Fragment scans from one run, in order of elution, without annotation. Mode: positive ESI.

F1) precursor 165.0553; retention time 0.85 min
165.0564 / 100
146.9358 / 7
134.0361 / 7
123.0499 / 8
120.0805 / 10
105.0334 / 11

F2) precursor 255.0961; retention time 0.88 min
255.0943 / 100
239.1495 / 71
215.0107 / 11
213.0077 / 12
199.0942 / 5
196.9598 / 11
195.9291 / 13
181.0754 / 12
169.0171 / 12
168.1536 / 14
133.0867 / 16
112.9715 / 3

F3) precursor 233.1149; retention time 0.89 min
230.0533 / 4
223.9391 / 2
216.0999 / 7
188.1217 / 8
174.0118 / 7
141.0653 / 100
140.9345 / 7
113.9654 / 11
104.9882 / 2
103.0387 / 9

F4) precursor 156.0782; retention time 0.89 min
156.0796 / 100
141.0591 / 24
138.0938 / 6

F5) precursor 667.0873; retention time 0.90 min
623.0167 / 10
622.1008 / 4
622.0194 / 100
559.0042 / 5
540.0136 / 10
477.9756 / 5
475.9962 / 7
457.9738 / 6
455.9836 / 11
395.9606 / 4
393.9634 / 6
362.9559 / 4
350.9576 / 4
334.9372 / 4
278.1833 / 5
277.0780 / 4
269.9323 / 4
262.8955 / 4
255.0909 / 10
232.9322 / 6
227.9214 / 6
226.9126 / 4

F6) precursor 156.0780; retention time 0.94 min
156.0755 / 100
139.9805 / 2

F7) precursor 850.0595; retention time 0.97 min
809.9716 / 16
808.9792 / 17
808.0119 / 100
770.8049 / 12
757.8268 / 14
717.5703 / 11
695.9866 / 10
675.9709 / 8
623.0398 / 8
615.9673 / 7
568.7830 / 14
563.9763 / 17
563.9176 / 14
521.9524 / 13
464.8132 / 14
452.9457 / 9
436.9384 / 9
406.7206 / 20
349.7451 / 11
339.9463 / 12
221.9510 / 12
206.1435 / 17

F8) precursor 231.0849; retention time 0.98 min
231.0840 / 100
225.9992 / 22

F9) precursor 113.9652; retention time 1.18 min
113.9614 / 100
90.9490 / 44
86.0289 / 39

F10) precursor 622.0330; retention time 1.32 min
622.0320 / 100
558.0101 / 2
540.0081 / 11
478.9850 / 2
477.9877 / 2
415.9677 / 2
414.9563 / 1
413.9857 / 1
393.9699 / 4
353.9673 / 2
351.9560 / 2
349.9608 / 3
347.9903 / 2
332.9284 / 1
309.9467 / 1
290.9261 / 3
267.9405 / 1
247.9291 / 1
246.9218 / 1
232.9208 / 1
228.9128 / 1
180.9755 / 1

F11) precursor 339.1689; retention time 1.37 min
339.1662 / 43
321.8557 / 3
313.2089 / 3
291.0988 / 3
261.1309 / 3
176.1239 / 17
175.1193 / 100
157.1146 / 5
116.0727 / 8
112.0861 / 3

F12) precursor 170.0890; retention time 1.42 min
167.1272 / 2
166.0600 / 11
166.0307 / 3
165.0547 / 100
158.0929 / 6
137.0584 / 4
135.0446 / 3
125.0473 / 3
117.0726 / 4
107.0417 / 3
106.0388 / 5

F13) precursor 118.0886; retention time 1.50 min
118.0838 / 100
117.9801 / 14

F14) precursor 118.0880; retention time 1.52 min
118.0860 / 100
76.1752 / 5

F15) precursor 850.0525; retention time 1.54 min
850.0612 / 23
812.7499 / 6
809.0140 / 30
808.0008 / 100
807.9333 / 14
762.9518 / 6
675.9764 / 18
656.0142 / 10
655.9801 / 10
635.9686 / 12
630.8518 / 6
583.9758 / 14
510.6741 / 5
396.7527 / 7
369.9429 / 9
368.9849 / 8
297.9407 / 13
257.9330 / 9
243.9339 / 11
228.1164 / 11
216.9603 / 18
175.9868 / 10

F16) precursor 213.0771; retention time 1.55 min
172.9726 / 13
161.5451 / 5
121.0278 / 100

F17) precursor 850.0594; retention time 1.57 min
850.0483 / 37
817.6728 / 8
810.0577 / 9
810.0145 / 9
808.9887 / 20
808.0094 / 100
676.0082 / 11
675.9775 / 12
648.8505 / 10
604.6959 / 10
563.9703 / 30
543.9512 / 9
521.9376 / 8
516.0037 / 8
470.9643 / 8
422.8326 / 10
319.9440 / 9
302.9244 / 12
298.8888 / 11
296.0279 / 12
265.9974 / 9
228.1233 / 8

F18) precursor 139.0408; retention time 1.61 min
139.0403 / 100
121.0286 / 13
95.0499 / 21
84.9612 / 10

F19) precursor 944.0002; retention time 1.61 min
943.9978 / 100
881.8983 / 15
824.6691 / 17
767.9380 / 14
680.3583 / 16
567.8857 / 10
430.8515 / 23
424.0393 / 18
373.9703 / 13
367.1419 / 21

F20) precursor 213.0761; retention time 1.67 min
205.1043 / 9
195.0661 / 30
177.9487 / 47
173.1534 / 32
167.0092 / 16
160.9346 / 9
143.9757 / 41
140.0394 / 54
125.9816 / 40
121.0310 / 100
82.0264 / 44

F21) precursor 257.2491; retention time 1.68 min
240.1498 / 44
239.1441 / 100
223.7868 / 8
223.1318 / 5
213.0190 / 12
200.0399 / 14
153.9904 / 36
121.0257 / 24
89.0617 / 29

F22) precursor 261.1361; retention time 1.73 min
218.9219 / 100
207.7825 / 16
195.9654 / 77
194.9964 / 54
178.0059 / 57

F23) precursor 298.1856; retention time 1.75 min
298.1885 / 68
296.3110 / 35
296.1871 / 48
280.1242 / 10
269.0531 / 29
257.2355 / 5
254.1272 / 32
253.1292 / 100
253.0884 / 28
205.1938 / 30
189.1235 / 36
126.1410 / 8
112.9541 / 13
103.0448 / 39

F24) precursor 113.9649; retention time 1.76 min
113.9643 / 100
97.0292 / 24

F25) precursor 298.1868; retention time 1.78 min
298.1841 / 19
296.1326 / 16
279.1783 / 29
266.8085 / 9
258.2470 / 31
257.2462 / 19
254.1242 / 20
253.1284 / 100
239.2367 / 26
236.0285 / 25
117.0870 / 23

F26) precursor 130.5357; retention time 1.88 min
122.9647 / 100
113.9628 / 68
98.9541 / 100

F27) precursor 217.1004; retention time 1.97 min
217.0972 / 71
154.9339 / 15
145.0876 / 12
144.0792 / 100
135.0784 / 19
133.9266 / 20

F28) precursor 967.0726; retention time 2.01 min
924.0046 / 3
923.0140 / 22
922.0087 / 100
921.9081 / 2
790.9805 / 3
789.9900 / 11
677.9787 / 5
433.9433 / 3

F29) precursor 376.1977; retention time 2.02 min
376.1978 / 100
354.3637 / 13
319.2076 / 15
315.0606 / 15
313.0491 / 13
303.0960 / 6
257.9906 / 21
215.9991 / 26
189.0118 / 17
121.0310 / 34

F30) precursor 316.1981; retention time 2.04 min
299.1860 / 16
299.1604 / 15
297.1473 / 62
283.2428 / 4
281.2419 / 22
281.1549 / 18
279.1499 / 15
273.9905 / 4
267.0052 / 24
263.1507 / 100
239.1219 / 4
235.1272 / 25
229.0610 / 10
223.9709 / 13
207.1551 / 16
176.1024 / 14
175.0985 / 46
133.0945 / 22
87.0471 / 18

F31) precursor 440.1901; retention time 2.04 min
431.2145 / 11
404.0572 / 6
393.2081 / 7
334.0889 / 10
319.0763 / 5
230.1240 / 6
230.0948 / 10
229.1199 / 7
228.1770 / 3
228.1213 / 100
227.0187 / 8
226.1040 / 13
195.0715 / 7
164.1504 / 4
154.0459 / 6
153.0502 / 5

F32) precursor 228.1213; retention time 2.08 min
228.1234 / 100
213.0765 / 25
211.1336 / 15
195.0840 / 10
195.0593 / 7
187.9516 / 11
186.9589 / 27
183.1033 / 14
128.9486 / 12
125.9654 / 9
121.0309 / 38

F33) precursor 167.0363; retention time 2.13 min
167.0324 / 100
151.0897 / 9
149.1171 / 5
149.0211 / 32
148.9870 / 11
131.1076 / 11
131.0015 / 2
125.9828 / 12
123.0451 / 12
121.0341 / 20
117.0881 / 17

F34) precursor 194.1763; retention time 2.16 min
163.0341 / 100
136.0547 / 68
89.9645 / 21

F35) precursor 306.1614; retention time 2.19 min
306.1660 / 100
281.9925 / 37
272.0075 / 43
248.0507 / 34
247.0564 / 34
240.9950 / 45
216.8762 / 56
216.1533 / 41
206.9678 / 36
204.9757 / 35
194.9715 / 43
194.2325 / 10
144.0036 / 10
132.9069 / 6
117.0668 / 39
113.0639 / 47
102.1266 / 48

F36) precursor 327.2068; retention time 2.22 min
310.2079 / 36
310.1625 / 34
283.1756 / 23
282.1906 / 27
268.8562 / 29
268.7017 / 35
267.2609 / 14
265.1601 / 38
265.1335 / 36
239.1462 / 30
223.1426 / 34
221.1353 / 11
174.9885 / 45
133.0895 / 94
125.1286 / 43
90.0654 / 38
89.0606 / 100
86.0647 / 39

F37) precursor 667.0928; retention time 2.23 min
651.3991 / 9
651.3522 / 8
624.0257 / 9
623.0307 / 17
622.0237 / 100
477.9844 / 7
456.0497 / 6
441.2404 / 6
430.7673 / 7
361.2068 / 6
354.2075 / 7
351.9601 / 7
347.2240 / 6
331.9745 / 10
327.2043 / 6
295.1612 / 8
270.9395 / 7
267.9492 / 6
228.9146 / 7
208.9651 / 7
186.1359 / 10
178.1031 / 6

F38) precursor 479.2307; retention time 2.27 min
479.2247 / 49
468.7487 / 9
441.0215 / 7
420.2519 / 9
409.2789 / 10
385.2308 / 15
339.1823 / 7
329.2003 / 8
323.1937 / 7
316.1747 / 31
315.1739 / 100
277.1500 / 9
271.1879 / 9
245.1587 / 10
237.1536 / 9
205.1305 / 7
187.1192 / 23
181.0813 / 7
179.1156 / 8
173.1002 / 7
170.0912 / 19
149.1037 / 18

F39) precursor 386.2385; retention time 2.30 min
386.2333 / 93
384.2110 / 30
371.1904 / 27
369.2433 / 27
350.2232 / 20
350.1881 / 27
343.2898 / 7
342.1696 / 26
341.1778 / 100
340.2004 / 25
323.1656 / 27
307.1751 / 18
305.1649 / 25
277.2849 / 11
219.8415 / 9
178.0820 / 7
174.1128 / 10

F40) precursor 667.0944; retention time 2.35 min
623.0203 / 24
622.0314 / 100
589.8638 / 10
553.6663 / 10
478.0029 / 10
435.2597 / 11
361.2013 / 10
317.1822 / 13
311.1878 / 14
273.1490 / 15
263.1707 / 9
245.1515 / 13
203.1126 / 11
193.1259 / 13
185.0962 / 10
173.1167 / 10
145.1008 / 12
143.0698 / 16
131.0893 / 10
125.0621 / 10
93.0724 / 11
91.0552 / 13

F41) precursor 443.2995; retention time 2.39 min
428.2495 / 5
408.2300 / 4
400.2436 / 5
399.2352 / 14
399.2035 / 6
398.3014 / 3
398.2390 / 100
388.3155 / 3
380.2288 / 14
370.2412 / 12
370.1821 / 4
336.2032 / 10
293.1798 / 6
292.1752 / 17
278.1594 / 4
249.1575 / 4
248.1487 / 15
220.1499 / 12
205.1239 / 4
204.1207 / 23
160.0965 / 18
116.0743 / 7

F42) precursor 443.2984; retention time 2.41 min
429.2382 / 18
428.2496 / 89
420.0759 / 10
399.2431 / 10
398.2343 / 100
394.2179 / 10
384.2143 / 23
380.2348 / 22
370.2422 / 31
364.1917 / 15
344.0367 / 14
292.1699 / 32
278.1610 / 12
249.1467 / 10
248.1494 / 14
234.1338 / 25
190.0976 / 14
188.0740 / 13
186.0768 / 11
164.9203 / 13
160.0968 / 27
158.0769 / 18

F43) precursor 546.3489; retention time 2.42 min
546.3460 / 100
528.2432 / 13
527.2509 / 14
515.2629 / 8
512.2684 / 13
500.9870 / 12
498.4864 / 12
484.3093 / 9
481.2906 / 10
467.2537 / 9
450.7896 / 14
372.2928 / 11
325.8599 / 12
313.2073 / 10
267.1586 / 11
249.9463 / 10
249.1123 / 15
233.0678 / 10
168.0677 / 10
167.0322 / 10
158.0776 / 11
141.0701 / 10

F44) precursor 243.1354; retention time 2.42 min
226.1267 / 31
197.1324 / 84
197.1001 / 31
132.1058 / 100
86.0952 / 25

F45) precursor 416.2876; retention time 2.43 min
416.2859 / 100
399.2480 / 3
399.1879 / 3
398.2372 / 15
373.2317 / 3
372.2310 / 16
371.2272 / 64
370.2389 / 2
353.2159 / 2
353.1812 / 2
336.2208 / 2
318.9753 / 2
279.1369 / 2
228.1216 / 2
220.1446 / 3
212.1188 / 2
204.1243 / 2
177.1114 / 7
134.0893 / 2
133.0865 / 8
103.0397 / 3
90.0657 / 2

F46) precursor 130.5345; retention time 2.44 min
113.9452 / 51
113.0720 / 41
98.5521 / 22
98.5139 / 100

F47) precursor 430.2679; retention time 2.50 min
430.2649 / 100
425.2992 / 4
414.2465 / 3
413.2539 / 3
412.2502 / 12
411.2277 / 3
401.1003 / 3
398.2587 / 4
386.2099 / 8
385.2112 / 42
307.1947 / 3
295.1684 / 3
253.9129 / 3
237.0778 / 4
228.1226 / 4
227.1769 / 5
209.1174 / 3
133.0879 / 3
114.0987 / 5
103.0400 / 10
101.0661 / 5
86.0659 / 3

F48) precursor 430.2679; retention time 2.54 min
430.2660 / 4
416.2446 / 3
415.2557 / 100
413.2615 / 12
412.3323 / 4
412.2474 / 23
400.2951 / 4
385.1999 / 4
356.0362 / 3
307.1786 / 3
295.1900 / 3
273.1345 / 4
233.1538 / 4
228.1166 / 9
221.1483 / 4
189.1352 / 5
188.1241 / 4
178.1163 / 4
177.1115 / 9
176.0607 / 3
133.0869 / 20
86.0581 / 4

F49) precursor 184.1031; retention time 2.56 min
175.1195 / 51
165.0741 / 27
165.0493 / 51
159.9723 / 34
158.0949 / 37
157.1074 / 26
141.9637 / 100
137.0956 / 32
133.0321 / 30
125.8709 / 20
97.9713 / 62

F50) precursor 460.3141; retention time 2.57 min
460.3128 / 100
443.2737 / 4
442.2696 / 6
417.2587 / 2
416.2620 / 4
416.2265 / 1
415.7812 / 2
415.2541 / 32
414.2816 / 2
396.2613 / 1
371.2208 / 3
336.2032 / 1
309.1909 / 1
277.0372 / 1
265.1611 / 2
204.1249 / 1
195.1214 / 2
177.1108 / 5
176.9318 / 1
175.1187 / 1
133.0870 / 7
131.0631 / 1

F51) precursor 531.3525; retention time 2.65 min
516.2991 / 32
488.9252 / 22
487.3025 / 29
486.2914 / 100
486.1008 / 21
485.1335 / 17
441.0663 / 16
409.1732 / 25
366.2155 / 14
342.9265 / 15
337.9957 / 13
336.2038 / 24
300.1651 / 14
293.1792 / 19
292.9139 / 17
292.1800 / 31
276.1360 / 16
248.1625 / 21
227.9802 / 20
204.1030 / 15
202.0886 / 20
157.1382 / 21

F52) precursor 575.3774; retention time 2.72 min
560.3257 / 8
531.3245 / 26
530.3204 / 100
502.3138 / 3
425.2585 / 5
424.2458 / 8
381.2328 / 5
380.2274 / 14
380.1830 / 3
337.2053 / 7
336.1995 / 16
308.2123 / 4
293.1829 / 6
292.1748 / 30
264.1781 / 6
248.1501 / 23
234.1273 / 3
220.1563 / 3
205.1289 / 3
204.1203 / 7
160.0967 / 7
116.0748 / 3

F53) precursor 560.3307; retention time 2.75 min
558.2905 / 15
545.3329 / 43
544.3304 / 100
544.2930 / 48
540.2520 / 11
526.3408 / 11
482.2938 / 35
439.2801 / 11
438.2680 / 29
395.2449 / 11
394.2419 / 37
353.7690 / 11
331.1779 / 11
306.1927 / 21
306.1595 / 12
286.1609 / 9
268.0514 / 11
263.1697 / 18
262.1667 / 45
218.1383 / 28
176.1137 / 11
174.1105 / 17

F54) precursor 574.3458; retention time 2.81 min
574.3398 / 100
559.3313 / 7
558.3185 / 7
546.3489 / 9
539.0410 / 5
531.3156 / 7
530.3100 / 7
530.2768 / 6
469.2738 / 5
448.1424 / 5
400.8607 / 6
381.2391 / 7
381.2121 / 8
380.2288 / 25
352.2314 / 13
338.2044 / 6
337.2039 / 7
336.2010 / 28
292.1745 / 29
248.1490 / 21
220.1512 / 10
204.1257 / 9

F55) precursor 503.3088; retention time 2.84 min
503.3138 / 64
501.3236 / 28
501.1774 / 43
500.1621 / 12
487.3219 / 25
487.2783 / 33
485.2881 / 15
480.1719 / 30
462.9965 / 30
456.2737 / 43
446.9809 / 31
407.2113 / 15
340.8822 / 31
265.1650 / 39
234.0734 / 47
175.1158 / 100
164.1239 / 33
133.0827 / 24
117.0917 / 42
116.0744 / 25
115.0368 / 30
99.0518 / 29

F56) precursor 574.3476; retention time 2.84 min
574.3392 / 85
572.8406 / 70
572.3223 / 42
560.3408 / 70
546.3472 / 34
531.2512 / 68
530.1287 / 45
519.7025 / 100
499.1424 / 52
470.2368 / 77
336.2009 / 40
334.9957 / 41
333.2075 / 50
307.0771 / 54
282.0662 / 42
278.1064 / 51
264.1383 / 45
248.1491 / 98
240.0821 / 41
176.9627 / 42
164.9178 / 44
120.0832 / 71

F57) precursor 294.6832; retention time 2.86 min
293.1498 / 100
277.1046 / 15
272.1338 / 57
271.1299 / 60
263.1158 / 49
262.1653 / 61
251.7396 / 13
236.9013 / 65
218.1430 / 44
202.0998 / 49
188.0929 / 86
187.1551 / 61
177.9804 / 59
174.1165 / 72
151.0992 / 58
133.0904 / 39
122.0690 / 91
114.0899 / 49

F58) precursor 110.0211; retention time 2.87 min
110.0222 / 100
98.5149 / 78
90.1707 / 23
89.6457 / 8
89.5101 / 10
88.5128 / 37

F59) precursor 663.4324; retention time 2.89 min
663.4247 / 13
649.3799 / 9
648.3767 / 35
622.0283 / 16
620.3702 / 9
619.3743 / 38
618.3691 / 100
591.3818 / 8
590.3669 / 12
556.3223 / 8
468.2780 / 9
455.2716 / 9
424.2566 / 11
382.2372 / 8
380.2236 / 24
337.2079 / 8
336.1999 / 27
292.1691 / 26
248.1496 / 15
234.1350 / 17
230.0895 / 9
199.0614 / 9

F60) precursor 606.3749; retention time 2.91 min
606.3729 / 100
604.2860 / 6
589.3643 / 7
588.3560 / 9
561.3098 / 11
529.2350 / 6
491.2392 / 6
393.2013 / 7
378.1692 / 5
371.9116 / 6
368.0331 / 6
351.2115 / 6
337.1586 / 7
279.1930 / 7
191.0892 / 8
177.1095 / 12
147.0702 / 8
133.0849 / 10
131.0853 / 8
103.0419 / 9
89.0634 / 8
87.0440 / 6

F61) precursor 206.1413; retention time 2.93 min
206.1386 / 100
190.0508 / 4
188.1271 / 24
170.1254 / 12
149.0305 / 8
146.0602 / 5
124.9717 / 9
113.0603 / 5
102.0563 / 7

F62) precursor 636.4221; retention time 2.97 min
636.4137 / 100
632.0051 / 6
618.3615 / 3
615.3033 / 4
609.3867 / 2
592.3566 / 6
591.3556 / 14
579.0203 / 4
565.0275 / 2
559.1466 / 3
476.3857 / 2
470.2695 / 2
435.2910 / 3
358.8639 / 2
309.1735 / 4
292.9020 / 2
292.1707 / 4
283.1676 / 1
232.9552 / 4
204.1288 / 5
202.0138 / 4
133.0856 / 11

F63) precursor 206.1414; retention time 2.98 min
171.1199 / 42
170.1174 / 94
169.9750 / 33
103.0758 / 48
102.0547 / 100

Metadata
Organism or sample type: Homo sapiens
MS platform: maXis
Preparation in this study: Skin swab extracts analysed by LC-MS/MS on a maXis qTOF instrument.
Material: skin swab extract
Dataset: skin swabs
Tags: skin swabs, lesions
